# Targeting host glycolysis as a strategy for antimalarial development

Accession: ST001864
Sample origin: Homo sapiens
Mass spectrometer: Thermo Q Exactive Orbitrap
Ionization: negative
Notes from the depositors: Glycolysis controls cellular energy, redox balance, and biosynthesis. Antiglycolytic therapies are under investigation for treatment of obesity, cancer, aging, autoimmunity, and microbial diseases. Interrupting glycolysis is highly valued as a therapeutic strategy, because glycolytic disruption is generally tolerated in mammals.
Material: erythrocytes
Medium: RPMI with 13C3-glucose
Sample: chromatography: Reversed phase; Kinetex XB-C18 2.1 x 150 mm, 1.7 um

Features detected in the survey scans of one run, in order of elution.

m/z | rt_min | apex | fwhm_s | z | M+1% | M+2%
127.998 | 2.57 | 1.0e4 | 12 | - | - | -
173.056 | 2.57 | 9.4e3 | 28 | - | - | -
115.022 | 2.57 | 8.5e3 | 9 | - | - | -
190.949 | 2.58 | 8.6e3 | 27 | - | - | -
223.028 | 2.58 | 7.9e3 | 5 | - | - | -
115.001 | 2.60 | 7.4e3 | 7 | - | - | -
161.011 | 2.61 | 8.2e3 | 20 | - | - | -
109.022 | 2.64 | 9.4e3 | 15 | - | - | -
223.118 | 2.65 | 8.4e3 | 12 | - | - | -
348.102 | 2.66 | 1.1e4 | 32 | - | - | -
237.974 | 2.66 | 9.8e3 | 9 | - | - | -
151.061 | 2.66 | 9.4e3 | 6 | - | - | -
86.000 | 2.66 | 8.8e3 | 7 | - | - | -
143.020 | 2.66 | 8.6e3 | 28 | - | - | -
183.004 | 2.66 | 7.4e3 | 8 | - | - | -
118.050 | 2.67 | 8.4e3 | 22 | - | - | -
117.003 | 2.69 | 8.7e3 | 9 | - | - | -
177.058 | 2.69 | 8.4e3 | 5 | - | - | -
209.093 | 2.69 | 7.1e3 | 6 | - | - | -
209.057 | 2.71 | 8.5e3 | 9 | - | - | -
179.082 | 2.71 | 7.6e3 | 9 | - | - | -
167.082 | 2.73 | 9.4e3 | 27 | - | - | -
118.968 | 2.73 | 8.4e3 | 23 | - | - | -
187.072 | 2.74 | 1.1e4 | 29 | - | - | -
79.956 | 2.74 | 8.3e3 | 12 | - | - | -
124.002 | 2.74 | 7.6e3 | 15 | - | - | -
163.050 | 2.76 | 8.2e3 | 6 | - | - | -
213.149 | 2.76 | 7.7e3 | 12 | - | - | -
190.949 | 2.76 | 7.3e3 | 5 | - | - | -
167.056 | 2.78 | 8.8e3 | 26 | - | - | -
204.903 | 2.78 | 8.7e3 | 10 | - | - | -
143.990 | 2.78 | 8.5e3 | 9 | - | - | -
123.030 | 2.78 | 6.7e3 | 5 | - | - | -
140.082 | 2.80 | 7.9e3 | 7 | - | - | -
218.958 | 2.82 | 7.3e3 | 7 | - | - | -
172.097 | 2.83 | 8.8e3 | 30 | - | - | -
305.023 | 2.83 | 8.6e3 | 16 | - | - | -
127.998 | 2.83 | 7.8e3 | 5 | - | - | -
428.874 | 2.84 | 7.8e3 | 18 | - | - | -
143.009 | 2.86 | 8.8e3 | 18 | - | - | -
101.005 | 2.87 | 8.9e3 | 5 | - | - | -
91.930 | 2.87 | 8.3e3 | 6 | - | - | -
141.010 | 2.88 | 7.4e3 | 5 | - | - | -
242.220 | 2.88 | 7.3e3 | 5 | - | - | -
118.931 | 2.88 | 6.7e3 | 6 | - | - | -
370.923 | 2.89 | 7.8e3 | 8 | - | - | -
147.029 | 2.89 | 7.2e3 | 6 | - | - | -
198.051 | 2.93 | 9.4e3 | 31 | - | - | -
